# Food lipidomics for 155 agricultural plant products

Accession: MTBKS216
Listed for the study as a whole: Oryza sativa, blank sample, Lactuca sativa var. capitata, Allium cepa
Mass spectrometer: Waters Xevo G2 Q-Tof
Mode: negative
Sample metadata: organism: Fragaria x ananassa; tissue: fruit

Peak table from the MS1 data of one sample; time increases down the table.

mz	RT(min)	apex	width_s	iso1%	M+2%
797.557	4.59	1.7e2	2	-	-
785.554	4.59	3.2e2	2	-	-
1591.145	4.59	1.3e2	3	-	-
142.882	4.59	3.1e2	4	-	-
714.508	4.59	2.4e2	2	-	-
630.366	4.60	3.1e2	7	-	-
1529.124	4.61	4.1e2	3	-	-
872.616	4.61	3.1e2	5	-	-
457.378	4.61	2.4e2	5	-	-
842.472	4.61	2.1e2	4	-	-
693.458	4.63	3.6e2	4	-	-
816.559	4.63	3.1e2	5	-	-
862.503	4.63	1.6e2	5	-	-
137.006	4.63	1.3e2	4	-	-
840.505	4.65	2.9e2	6	-	-
1275.756	4.65	1.3e2	6	-	-
106.045	4.65	9.0e1	5	-	-
769.561	4.67	4.3e2	5	-	-
811.546	4.67	1.7e2	6	-	-
134.037	4.67	1.3e2	5	-	-
906.637	4.67	1.1e2	3	-	-
106.040	4.67	8.9e1	5	-	-
944.586	4.67	2.7e2	5	-	-
691.444	4.67	2.3e2	7	-	-
793.549	4.67	1.5e2	3	-	-
813.561	4.67	1.3e2	3	-	-
883.559	4.68	2.0e2	3	-	-
367.362	4.68	3.2e2	3	-	-
833.577	4.69	2.6e2	4	-	-
1282.728	4.69	1.0e2	2	-	-
898.589	4.70	4.0e2	7	-	-
801.565	4.70	3.6e2	2	-	-
794.532	4.70	2.2e2	5	-	-
432.630	4.70	1.5e2	2	-	-
322.714	4.70	4.1e2	1	-	-
629.852	4.70	3.0e2	2	-	-
818.534	4.70	2.2e2	2	-	-
857.623	4.70	1.8e2	3	-	-
147.028	4.70	1.4e2	3	-	-
672.479	4.71	3.4e2	8	-	-
